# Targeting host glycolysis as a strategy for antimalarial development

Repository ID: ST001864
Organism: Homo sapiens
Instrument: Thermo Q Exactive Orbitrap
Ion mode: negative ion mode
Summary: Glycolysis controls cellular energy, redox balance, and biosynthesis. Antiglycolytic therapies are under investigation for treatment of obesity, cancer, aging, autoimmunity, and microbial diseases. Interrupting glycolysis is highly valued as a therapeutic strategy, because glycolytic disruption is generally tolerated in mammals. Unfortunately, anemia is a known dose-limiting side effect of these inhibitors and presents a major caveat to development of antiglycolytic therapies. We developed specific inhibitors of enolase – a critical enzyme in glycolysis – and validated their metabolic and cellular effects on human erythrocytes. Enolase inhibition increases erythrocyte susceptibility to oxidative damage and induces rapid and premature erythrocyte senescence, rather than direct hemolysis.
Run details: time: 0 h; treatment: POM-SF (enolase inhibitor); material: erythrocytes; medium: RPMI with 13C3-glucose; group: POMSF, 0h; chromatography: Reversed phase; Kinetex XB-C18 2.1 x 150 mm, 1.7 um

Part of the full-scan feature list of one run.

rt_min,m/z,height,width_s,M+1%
1.15,131.045,7.3e5,5,-
1.15,158.081,1.3e5,2,-
1.15,137.023,8.2e4,2,-
1.15,144.065,4.9e4,3,-
1.16,108.900,7.0e6,3,-
1.16,102.955,5.0e6,3,-
1.16,110.898,4.7e6,3,-
1.16,104.952,1.7e6,3,-
1.16,112.895,6.8e5,3,-
1.16,203.020,6.3e5,3,-
1.16,146.982,6.2e5,3,-
1.16,161.993,1.5e5,5,-
1.17,218.042,1.4e7,3,3
1.17,215.032,1.2e7,3,7
1.17,116.971,6.9e6,8,2
1.17,145.061,3.5e6,8,8
1.17,112.984,1.6e6,3,-
1.17,118.929,1.3e6,3,-
1.17,272.098,4.2e5,3,-
1.17,128.958,4.1e5,3,-
1.17,120.926,4.0e5,3,-
1.17,368.983,3.7e5,3,-
1.17,269.088,3.5e5,3,-
1.17,157.011,2.9e5,3,-
1.17,272.908,2.6e5,3,-
1.17,213.049,2.6e5,7,-
1.17,282.937,2.6e5,7,-
1.17,288.882,2.3e5,2,-
1.17,184.959,2.2e5,3,-
1.17,298.911,2.2e5,8,-
1.17,266.963,2.1e5,3,-
1.17,218.994,1.9e5,3,-
1.17,370.885,1.9e5,8,-
1.17,353.009,1.8e5,4,-
1.17,194.988,1.6e5,6,-
1.17,444.912,1.6e5,4,-
1.17,152.045,1.6e5,9,-
1.17,290.879,1.5e5,2,-
1.17,372.882,1.5e5,8,-
1.17,428.938,1.4e5,4,-
1.17,442.915,1.4e5,3,-
1.17,354.911,1.3e5,7,-
1.17,274.905,1.3e5,6,-
1.17,355.006,1.1e5,5,-
1.17,292.966,1.1e5,9,-
1.17,284.934,1.0e5,8,-
1.17,300.908,9.9e4,7,-
1.18,182.065,1.1e7,4,4
1.18,89.023,9.8e6,3,6
1.18,179.055,9.6e6,4,7
1.18,61.987,6.2e6,3,-
1.18,311.024,5.0e6,3,7
1.18,295.050,4.8e6,4,9
1.18,305.079,3.2e6,3,-
1.18,306.076,3.1e6,3,9
1.18,235.075,2.8e6,2,10
1.18,321.053,2.6e6,3,8
1.18,132.945,2.4e6,12,-
1.18,71.012,2.2e6,2,9
1.18,242.087,1.8e6,4,-
1.18,87.007,1.8e6,3,-
1.18,92.033,1.7e6,4,-
1.18,228.071,1.6e6,3,-
1.18,225.061,1.5e6,3,7
1.18,116.033,1.4e6,4,-
1.18,120.037,1.3e6,3,-
1.18,113.023,1.3e6,3,-
1.18,122.974,1.2e6,3,-
1.18,74.022,8.3e5,4,-
1.18,143.034,7.6e5,9,-
1.18,124.006,7.1e5,4,-
1.18,213.017,7.1e5,2,-
1.18,216.027,6.9e5,3,-
1.18,180.050,6.8e5,3,-
1.18,393.027,6.1e5,4,-
1.18,403.056,6.0e5,3,-
1.18,328.059,5.9e5,3,-
1.18,344.032,5.0e5,3,-
1.18,491.004,4.3e5,3,-
1.18,127.050,4.2e5,12,-
1.18,171.026,4.0e5,4,-
1.18,131.034,4.0e5,8,-
1.18,122.044,4.0e5,4,-
1.18,387.082,3.8e5,2,-
1.18,485.059,3.8e5,3,-
1.18,377.053,3.6e5,2,-
1.18,475.030,3.6e5,3,-
1.18,61.019,3.5e5,7,-
1.18,74.023,3.4e5,14,-
1.18,90.017,3.3e5,3,-
1.18,362.130,3.3e5,3,-
1.18,370.980,3.2e5,3,-
1.18,118.050,2.9e5,4,-
1.18,395.024,2.6e5,3,-
1.18,384.957,2.6e5,3,-
1.18,129.018,2.5e5,3,-
1.18,365.139,2.4e5,2,-
1.18,130.050,2.4e5,6,-
1.18,151.051,2.3e5,3,-
1.18,134.044,2.3e5,8,-
1.18,476.988,2.2e5,2,-
1.18,571.105,2.2e5,3,-
1.18,85.028,2.1e5,7,-
1.18,461.015,2.1e5,2,-
1.18,466.960,1.9e5,4,-
1.18,386.954,1.9e5,4,-
1.18,315.019,1.8e5,3,-
1.18,181.070,1.8e5,5,-
1.18,379.011,1.6e5,4,-
1.18,136.050,1.5e5,3,-
1.18,99.007,1.5e5,4,-
1.18,394.985,1.4e5,3,-
1.18,557.034,1.2e5,4,-
1.18,243.039,1.2e5,10,-
1.18,468.956,1.2e5,4,-
1.18,388.857,1.2e5,7,-
1.18,156.026,1.1e5,10,-
1.18,328.135,1.1e5,3,-
1.18,186.037,1.1e5,8,-
1.18,316.020,1.1e5,4,-
1.18,134.035,1.1e5,3,-
1.18,200.053,1.0e5,6,-
1.18,325.125,9.4e4,3,-
1.18,310.075,8.7e4,4,-
1.18,307.065,8.7e4,5,-
1.18,187.001,8.1e4,8,-
1.18,390.943,7.0e4,11,-
1.19,237.091,1.5e8,3,8
1.19,319.094,1.0e7,3,10
1.19,335.069,7.0e6,3,11
1.19,239.077,1.8e6,8,7
1.19,164.055,1.7e6,12,4
1.19,161.044,1.5e6,12,-
1.19,119.034,1.5e6,4,-
1.19,513.146,1.4e6,3,-
1.19,497.172,1.4e6,3,18
1.19,417.072,1.4e6,3,-
1.19,88.039,1.2e6,4,-
1.19,420.165,1.1e6,3,-
1.19,417.155,1.0e6,3,-
1.19,238.090,9.6e5,3,-
1.19,401.098,9.3e5,3,-
1.19,102.026,7.4e5,13,-
1.19,499.075,6.4e5,3,22
1.19,515.048,5.5e5,3,18
1.19,475.190,5.1e5,3,-
1.19,433.045,4.9e5,3,-
1.19,501.033,3.3e5,3,-
1.19,212.065,3.1e5,3,-
1.19,409.001,2.9e5,4,-
1.19,597.052,2.8e5,3,-
1.19,324.090,2.8e5,4,-
1.19,340.064,2.4e5,6,-
1.19,531.023,2.3e5,3,-
1.19,337.054,2.3e5,7,-
1.19,483.101,2.0e5,3,-
1.19,613.025,2.0e5,3,-
1.19,573.007,1.9e5,4,-
1.19,115.030,1.7e5,3,-
1.19,493.001,1.7e5,4,-
1.19,506.978,1.5e5,4,-
1.19,379.050,9.5e4,4,-
1.19,575.004,9.3e4,4,-
1.19,170.042,9.0e4,7,-
1.19,229.023,6.3e4,6,-
1.20,78.984,8.7e6,2,-
1.20,63.961,3.8e6,2,-
1.20,94.979,3.7e6,3,-
1.20,114.055,1.2e6,3,-
1.20,160.988,5.5e5,2,-
1.20,79.955,2.4e5,4,-
1.20,141.010,1.4e5,4,-
1.20,96.959,1.1e5,5,-
1.21,130.086,1.6e7,3,7
1.21,116.070,3.6e6,3,6
1.21,212.090,2.3e6,3,-
1.21,180.066,1.7e6,2,-
1.21,198.074,1.3e6,3,-
1.21,138.055,1.3e6,2,-
1.21,101.023,1.2e6,13,-
1.21,188.045,9.7e5,3,-
1.21,148.043,9.1e5,2,-
1.21,135.030,6.6e5,2,-
1.21,132.011,5.8e5,2,-
1.21,313.161,5.4e5,2,-
1.21,214.048,5.0e5,2,-
1.21,310.151,4.6e5,2,-
1.21,230.046,3.4e5,2,-
1.21,125.016,3.4e5,2,-
1.21,256.059,3.0e5,3,-
1.21,190.042,3.0e5,3,-
1.21,294.094,2.0e5,2,-
1.22,60.016,6.5e6,14,-
1.22,374.245,2.9e6,4,23
1.22,434.266,1.9e6,4,24
1.22,61.016,1.6e6,13,-
1.22,353.049,1.2e6,4,22
1.22,420.251,8.3e5,3,20
1.22,228.064,7.8e5,3,-
1.22,410.222,6.4e5,3,-
1.22,204.019,3.9e5,3,-
1.22,612.344,3.0e5,3,-
1.22,214.949,2.9e5,9,-
1.22,299.099,2.8e5,3,-
1.22,412.218,2.2e5,2,-
1.22,380.914,1.9e5,8,-
1.22,298.950,1.8e5,8,-
1.22,134.046,1.7e5,4,-
1.22,275.054,1.4e5,3,-
1.22,478.891,1.1e5,8,-
1.22,200.972,1.1e5,10,-
1.22,382.911,1.1e5,6,-
1.22,150.055,1.0e5,5,-
1.22,391.005,1.0e5,6,-
1.22,470.859,1.0e5,7,-
1.22,380.953,1.0e5,8,-
1.22,508.880,9.9e4,9,-
1.22,210.060,8.2e4,7,-
1.22,239.060,7.9e4,5,-
1.22,231.063,7.9e4,6,-
1.22,324.953,6.9e4,5,-
1.22,373.024,6.6e4,11,-
1.22,390.240,5.9e4,7,-
1.22,247.037,5.4e4,4,-
1.23,127.000,8.0e6,10,3
1.23,221.121,2.9e6,7,8
1.23,142.974,2.7e6,13,4
1.23,131.081,6.4e5,15,7
1.23,173.103,6.4e5,15,-
1.23,113.023,5.8e5,8,-
1.23,291.008,3.6e5,9,-
1.23,322.955,3.2e5,12,-
1.23,198.975,3.0e5,10,-
1.23,404.958,2.9e5,12,-
1.23,145.097,2.8e5,14,-
1.23,378.956,2.6e5,8,-
1.23,207.105,2.4e5,5,-
1.23,280.978,2.0e5,9,-
1.23,168.066,2.0e5,3,-
1.23,364.940,1.5e5,7,-
1.23,165.040,1.5e5,9,-
1.23,224.076,1.4e5,15,-
1.23,216.946,1.2e5,8,-
1.23,396.888,1.2e5,8,-
1.23,222.120,1.2e5,3,-
1.23,211.127,1.2e5,3,-
1.23,240.952,1.1e5,12,-
1.23,207.050,1.1e5,6,-
1.23,338.929,1.1e5,12,-
1.23,162.048,1.1e5,12,-
1.23,468.862,9.8e4,8,-
1.23,285.083,9.7e4,3,-
1.23,462.917,9.0e4,10,-
1.23,374.969,8.9e4,8,-
1.23,164.956,8.6e4,11,-
1.23,470.987,8.5e4,8,-
1.23,308.940,8.5e4,5,-
1.23,170.901,8.4e4,7,-
1.23,356.908,7.7e4,3,-
1.23,357.050,7.6e4,11,-
1.23,210.962,6.9e4,6,-
1.23,274.866,6.8e4,3,-
1.23,227.101,6.6e4,11,-
1.23,454.886,6.0e4,4,-
1.23,550.866,5.0e4,5,-
1.24,164.071,5.3e5,5,-
1.24,306.981,4.5e5,10,-
1.24,296.952,4.2e5,9,-
1.24,178.972,3.3e5,12,-
1.24,314.924,1.8e5,9,-
1.24,328.900,1.5e5,9,-
1.24,230.923,1.3e5,9,-
1.24,452.889,7.1e4,6,-
1.24,478.930,6.5e4,8,-
1.24,426.877,5.8e4,8,-
1.26,141.016,3.5e7,13,4
1.26,156.990,1.3e7,13,5
1.26,223.020,2.0e6,12,7
1.26,320.997,1.4e6,13,9
1.26,238.994,1.3e6,13,8
1.26,305.023,8.4e5,12,11
1.26,418.974,7.3e5,13,13
1.26,403.000,5.7e5,13,-
1.26,209.004,5.3e5,10,-
1.26,312.927,4.2e5,9,-
1.26,394.929,3.9e5,9,-
1.26,254.968,3.8e5,13,-
1.26,224.978,3.8e5,13,-
1.26,410.903,3.3e5,7,-
1.26,516.951,2.8e5,11,-
1.26,388.985,2.6e5,10,-
1.26,500.977,2.6e5,13,-
1.26,387.026,2.3e5,12,-
1.26,420.932,1.9e5,12,-
1.26,492.907,1.9e5,8,-
1.26,396.927,1.9e5,8,-
1.26,485.003,1.8e5,12,-
1.26,476.933,1.8e5,7,-
1.26,194.946,1.7e5,14,-
1.26,213.085,1.4e5,12,-
1.26,412.901,1.3e5,8,-
1.26,373.011,1.3e5,8,-
1.26,486.961,1.3e5,10,-
1.26,502.935,1.2e5,13,-
1.26,574.910,1.1e5,7,-
1.26,494.904,1.1e5,8,-
1.26,354.943,9.4e4,11,-
1.26,558.935,9.0e4,5,-
1.26,460.959,8.4e4,7,-
1.26,189.040,7.6e4,6,-
1.26,568.965,7.4e4,6,-
1.26,560.894,6.7e4,7,-
1.26,576.907,6.3e4,5,-
1.26,544.920,6.3e4,3,-
1.26,62.020,5.5e4,9,-
1.27,135.044,1.7e5,14,-
1.27,614.928,8.2e4,12,-
1.27,473.307,7.9e4,10,-
1.27,518.909,5.6e4,8,-
1.27,518.949,4.4e4,9,-
1.28,336.971,9.8e5,13,10
1.28,434.948,4.1e5,13,10
1.28,598.954,1.1e5,11,-
1.28,450.922,1.1e5,11,-
1.28,582.980,8.1e4,11,-
1.28,584.938,6.2e4,11,-
1.28,82.002,4.7e4,7,-
1.28,280.043,3.8e4,5,-
1.29,352.945,3.4e5,13,-
1.29,255.107,1.2e5,13,-
1.29,240.992,8.5e4,12,-
1.29,590.884,7.2e4,7,-
1.29,127.995,6.3e4,12,-
1.29,352.919,5.0e4,7,-
1.29,134.035,5.0e4,10,-
1.29,148.050,4.9e4,8,-
1.29,469.029,4.5e4,7,-
1.29,380.935,4.2e4,8,-
1.30,106.040,2.6e5,10,-
1.30,97.039,2.6e5,18,-
1.30,82.028,2.0e5,17,-
1.30,259.073,1.2e5,12,-
1.30,91.029,7.7e4,14,-
1.30,156.983,7.3e4,10,-
1.30,121.039,6.7e4,10,-
1.30,120.055,5.8e4,7,-
1.30,156.984,5.7e4,6,-
1.30,123.055,4.9e4,10,-
1.30,276.949,4.4e4,9,-
1.31,159.991,5.0e4,7,-
1.32,271.082,6.3e4,10,-
1.32,203.082,4.0e4,7,-
1.33,275.047,9.0e4,7,-
1.33,200.954,3.6e4,4,-
1.34,298.932,1.1e5,13,-
1.34,532.925,1.1e5,12,-
1.34,314.906,1.1e5,13,-
1.34,463.009,1.0e5,7,-
1.34,412.883,4.2e4,8,-
1.34,480.981,3.2e4,3,-
1.34,345.016,3.1e4,3,-
1.35,85.039,1.0e5,19,-
1.35,263.012,6.5e4,8,-
1.35,93.008,4.9e4,14,-
1.35,262.059,3.9e4,7,-
1.35,454.238,3.8e4,7,-
1.35,259.049,3.5e4,5,-
1.35,252.104,3.2e4,4,-
1.35,274.021,2.6e4,3,-
1.37,99.005,4.1e5,10,-
1.37,278.986,1.6e5,8,-
1.37,376.964,1.6e5,8,-
1.37,181.008,1.6e5,7,-
1.37,294.960,1.5e5,7,-
1.37,360.990,1.1e5,9,-
1.37,458.967,9.5e4,6,-
1.37,474.940,8.7e4,7,-
1.37,146.972,6.0e4,8,-
1.37,560.986,5.2e4,3,-
1.37,264.971,5.1e4,7,-
1.37,362.948,5.0e4,5,-
1.37,310.934,4.7e4,7,-
1.37,378.922,4.7e4,4,-
1.37,464.967,4.3e4,6,-
1.37,494.957,4.1e4,5,-
1.37,346.974,4.1e4,3,-
1.37,448.993,3.9e4,6,-
1.37,447.035,3.7e4,4,-
1.37,166.993,3.2e4,6,-
1.37,212.957,3.2e4,7,-
1.37,330.880,3.2e4,3,-
1.37,300.890,3.0e4,5,-
1.37,382.964,2.9e4,6,-
1.37,246.981,2.8e4,3,-
1.38,154.061,1.0e6,13,6
1.38,283.029,5.4e5,10,15
1.38,381.006,2.0e5,7,18
1.38,392.938,1.4e5,7,-
1.38,478.983,1.4e5,7,-
1.38,365.032,1.4e5,7,-
